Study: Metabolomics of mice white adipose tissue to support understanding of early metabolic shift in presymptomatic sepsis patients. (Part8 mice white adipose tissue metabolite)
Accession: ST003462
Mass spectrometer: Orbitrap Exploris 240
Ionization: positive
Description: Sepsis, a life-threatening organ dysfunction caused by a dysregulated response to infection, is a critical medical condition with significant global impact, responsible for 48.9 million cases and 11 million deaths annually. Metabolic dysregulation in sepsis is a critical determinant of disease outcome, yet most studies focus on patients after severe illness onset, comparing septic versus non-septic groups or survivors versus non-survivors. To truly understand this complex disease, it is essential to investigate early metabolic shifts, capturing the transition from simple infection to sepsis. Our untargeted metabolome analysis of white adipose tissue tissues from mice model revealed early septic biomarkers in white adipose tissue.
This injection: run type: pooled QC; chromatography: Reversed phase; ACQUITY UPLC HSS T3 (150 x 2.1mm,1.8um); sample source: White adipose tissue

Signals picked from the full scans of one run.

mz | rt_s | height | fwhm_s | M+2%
792.872 | 436 | 2.6e5 | 4 | -
304.894 | 436 | 1.7e5 | 20 | -
264.873 | 436 | 1.5e5 | 20 | -
189.112 | 437 | 7.5e5 | 5 | -
151.112 | 437 | 7.2e5 | 3 | -
171.102 | 437 | 6.6e5 | 3 | -
203.128 | 437 | 6.4e5 | 3 | -
837.031 | 437 | 5.3e5 | 3 | -
792.922 | 437 | 5.2e5 | 7 | -
133.101 | 437 | 4.7e5 | 3 | -
202.144 | 437 | 4.2e5 | 3 | -
223.130 | 437 | 4.1e5 | 3 | -
93.070 | 437 | 3.4e5 | 3 | -
793.133 | 437 | 2.4e5 | 4 | -
886.148 | 437 | 2.4e5 | 5 | -
886.267 | 437 | 2.3e5 | 9 | -
193.122 | 437 | 1.9e5 | 3 | -
227.022 | 438 | 7.5e5 | 3 | -
792.081 | 438 | 5.0e5 | 7 | -
226.042 | 438 | 4.2e5 | 3 | -
183.102 | 438 | 3.7e5 | 27 | -
123.117 | 438 | 3.6e5 | 14 | -
239.059 | 438 | 2.9e5 | 3 | -
125.096 | 438 | 2.4e5 | 3 | -
671.640 | 439 | 6.8e5 | 3 | -
671.390 | 439 | 6.6e5 | 3 | -
195.138 | 439 | 3.3e5 | 19 | -
793.188 | 439 | 2.9e5 | 5 | -
734.672 | 439 | 2.4e5 | 3 | -
185.115 | 440 | 6.5e5 | 4 | -
195.099 | 440 | 5.4e5 | 3 | -
83.086 | 440 | 4.8e5 | 3 | -
109.101 | 440 | 4.6e5 | 10 | -
173.117 | 440 | 4.5e5 | 5 | -
837.084 | 440 | 3.3e5 | 5 | -
732.848 | 440 | 2.3e5 | 3 | -
861.909 | 440 | 3.9e5 | 4 | -
837.256 | 440 | 2.2e5 | 8 | -
809.796 | 441 | 8.1e5 | 3 | -
213.149 | 441 | 2.9e5 | 15 | -
129.091 | 441 | 7.5e5 | 3 | -
186.149 | 443 | 5.2e5 | 5 | -
85.065 | 443 | 4.2e5 | 3 | -
199.180 | 443 | 2.7e5 | 5 | -
201.148 | 444 | 6.3e5 | 3 | -
227.022 | 444 | 6.1e5 | 3 | -
165.127 | 444 | 5.5e5 | 3 | -
597.745 | 445 | 5.2e5 | 3 | -
767.027 | 445 | 3.9e5 | 5 | -
796.410 | 445 | 7.1e5 | 5 | -
767.139 | 445 | 6.1e5 | 3 | -
187.133 | 445 | 2.8e5 | 3 | -
796.451 | 446 | 8.2e5 | 3 | -
683.389 | 446 | 8.1e5 | 3 | -
766.953 | 446 | 5.8e5 | 5 | -
842.251 | 446 | 4.1e5 | 3 | -
796.332 | 446 | 3.2e5 | 4 | -
814.689 | 447 | 6.4e5 | 3 | -
766.913 | 447 | 5.6e5 | 3 | -
910.514 | 447 | 3.3e5 | 4 | -
842.450 | 447 | 3.2e5 | 4 | -
814.938 | 447 | 7.7e5 | 3 | -
651.953 | 447 | 7.6e5 | 3 | -
164.984 | 447 | 2.7e5 | 23 | -
255.157 | 449 | 4.4e5 | 3 | -
775.231 | 450 | 4.9e5 | 3 | -
211.133 | 450 | 2.1e5 | 4 | -
293.196 | 451 | 4.5e5 | 4 | -
186.149 | 452 | 2.9e5 | 4 | -
101.060 | 452 | 2.4e5 | 6 | -
100.076 | 452 | 2.2e5 | 13 | -
239.058 | 453 | 2.7e5 | 8 | -
249.112 | 453 | 3.4e5 | 3 | -
197.152 | 455 | 7.0e5 | 4 | -
109.065 | 455 | 6.2e5 | 3 | -
151.112 | 455 | 4.3e5 | 5 | -
236.162 | 455 | 7.5e5 | 3 | -
215.164 | 455 | 2.9e5 | 5 | -
179.143 | 455 | 2.5e5 | 9 | -
247.130 | 457 | 8.4e5 | 3 | -
227.164 | 457 | 1.9e5 | 10 | -
88.968 | 457 | 1.8e5 | 8 | -
99.044 | 457 | 7.3e5 | 3 | -
225.110 | 457 | 5.2e5 | 3 | -
185.117 | 457 | 4.2e5 | 9 | -
217.143 | 457 | 4.1e5 | 3 | -
505.317 | 458 | 8.3e5 | 3 | -
483.304 | 458 | 8.2e5 | 3 | -
461.291 | 458 | 7.8e5 | 3 | -
527.330 | 459 | 8.3e5 | 3 | -
90.977 | 459 | 3.8e5 | 88 | -
549.343 | 459 | 5.5e5 | 3 | -
571.357 | 459 | 5.2e5 | 3 | -
169.122 | 459 | 3.8e5 | 22 | -
186.149 | 460 | 7.6e5 | 3 | -
241.141 | 460 | 7.2e5 | 3 | -
187.133 | 460 | 4.4e5 | 3 | -
201.149 | 460 | 3.5e5 | 7 | -
209.115 | 460 | 3.1e5 | 3 | -
137.096 | 460 | 3.0e5 | 11 | -
173.117 | 460 | 2.2e5 | 3 | -
315.134 | 461 | 8.1e5 | 3 | -
144.138 | 461 | 6.6e5 | 3 | -
337.116 | 461 | 5.2e5 | 3 | -
311.183 | 461 | 2.4e5 | 4 | -
271.190 | 461 | 2.4e5 | 5 | -
211.133 | 461 | 1.9e5 | 5 | -
367.269 | 461 | 8.0e5 | 4 | -
239.128 | 461 | 4.0e5 | 3 | -
261.110 | 461 | 3.3e5 | 3 | -
153.127 | 461 | 2.7e5 | 3 | -
117.091 | 461 | 1.9e5 | 4 | -
353.266 | 462 | 1.9e5 | 6 | -
381.298 | 463 | 2.1e5 | 7 | -
257.115 | 463 | 7.9e5 | 3 | -
273.110 | 463 | 6.1e5 | 3 | -
200.165 | 463 | 5.0e5 | 3 | -
267.195 | 463 | 4.6e5 | 3 | -
198.185 | 463 | 4.5e5 | 3 | -
281.173 | 463 | 2.8e5 | 5 | -
235.169 | 463 | 2.6e5 | 4 | -
74.060 | 463 | 1.8e5 | 11 | -
391.284 | 463 | 1.6e5 | 3 | -
529.385 | 464 | 6.8e5 | 3 | -
300.061 | 464 | 5.9e5 | 3 | -
297.046 | 464 | 5.8e5 | 3 | -
313.077 | 464 | 5.5e5 | 4 | -
249.185 | 464 | 2.7e5 | 3 | -
213.149 | 464 | 2.7e5 | 10 | -
183.138 | 464 | 2.6e5 | 7 | -
199.181 | 465 | 4.4e5 | 5 | -
227.212 | 465 | 7.5e5 | 3 | -
97.101 | 465 | 5.2e5 | 3 | -
246.222 | 465 | 4.2e5 | 4 | -
304.894 | 465 | 4.0e5 | 85 | -
382.837 | 465 | 2.5e5 | 71 | -
139.112 | 465 | 2.1e5 | 6 | -
95.086 | 466 | 6.5e5 | 6 | -
477.366 | 466 | 6.3e5 | 3 | -
203.086 | 466 | 4.6e5 | 13 | -
123.117 | 466 | 2.6e5 | 23 | -
241.178 | 467 | 5.9e5 | 3 | -
255.158 | 467 | 5.7e5 | 7 | -
123.080 | 467 | 3.5e5 | 19 | -
195.138 | 468 | 4.4e5 | 11 | -
617.356 | 468 | 3.7e5 | 3 | -
217.143 | 468 | 3.0e5 | 3 | -
238.099 | 468 | 2.0e5 | 19 | -
346.222 | 469 | 7.9e5 | 3 | -
191.164 | 469 | 5.2e5 | 5 | -
259.131 | 469 | 4.5e5 | 3 | -
236.907 | 469 | 3.3e5 | 84 | -
221.154 | 469 | 2.5e5 | 10 | -
118.979 | 469 | 1.8e5 | 59 | -
251.164 | 469 | 1.6e5 | 4 | -
289.141 | 469 | 8.4e5 | 7 | -
219.138 | 469 | 7.9e5 | 3 | -
175.112 | 469 | 5.0e5 | 8 | -
215.164 | 469 | 4.2e5 | 5 | -
269.175 | 469 | 2.4e5 | 15 | -
265.053 | 470 | 6.7e5 | 3 | -
207.032 | 470 | 6.6e5 | 3 | -
239.059 | 470 | 5.6e5 | 3 | -
279.030 | 470 | 3.9e5 | 3 | -
183.138 | 470 | 3.5e5 | 7 | -
200.165 | 470 | 1.9e5 | 4 | -
237.157 | 471 | 6.5e5 | 3 | -
240.196 | 471 | 5.2e5 | 3 | -
201.149 | 471 | 3.5e5 | 3 | -
241.141 | 471 | 3.1e5 | 3 | -
442.337 | 471 | 2.2e5 | 3 | -
170.154 | 471 | 6.8e5 | 3 | -
308.170 | 471 | 5.4e5 | 3 | -
237.147 | 471 | 4.4e5 | 7 | -
137.132 | 471 | 3.5e5 | 3 | -
100.076 | 471 | 2.6e5 | 9 | -
99.044 | 471 | 2.1e5 | 3 | -
317.243 | 472 | 7.0e5 | 3 | -
102.091 | 472 | 3.6e5 | 4 | -
185.154 | 472 | 2.4e5 | 6 | -
281.174 | 472 | 2.2e5 | 3 | -
153.127 | 472 | 2.0e5 | 11 | -
173.078 | 472 | 1.7e5 | 50 | -
107.086 | 472 | 1.3e5 | 9 | -
314.850 | 473 | 3.2e5 | 85 | -
247.132 | 473 | 2.4e5 | 6 | -
254.994 | 473 | 5.8e5 | 3 | -
348.990 | 473 | 5.6e5 | 3 | -
350.987 | 473 | 5.6e5 | 3 | -
98.984 | 473 | 5.2e5 | 3 | -
176.989 | 473 | 4.1e5 | 3 | -
130.159 | 473 | 2.4e5 | 78 | -
245.100 | 473 | 1.9e5 | 58 | -
278.888 | 473 | 1.7e5 | 56 | -
392.228 | 474 | 5.1e5 | 3 | -
244.206 | 474 | 4.0e5 | 4 | -
125.096 | 474 | 1.2e5 | 8 | -
207.174 | 475 | 2.2e5 | 12 | -
253.143 | 475 | 1.9e5 | 3 | -
308.186 | 475 | 4.5e5 | 3 | -
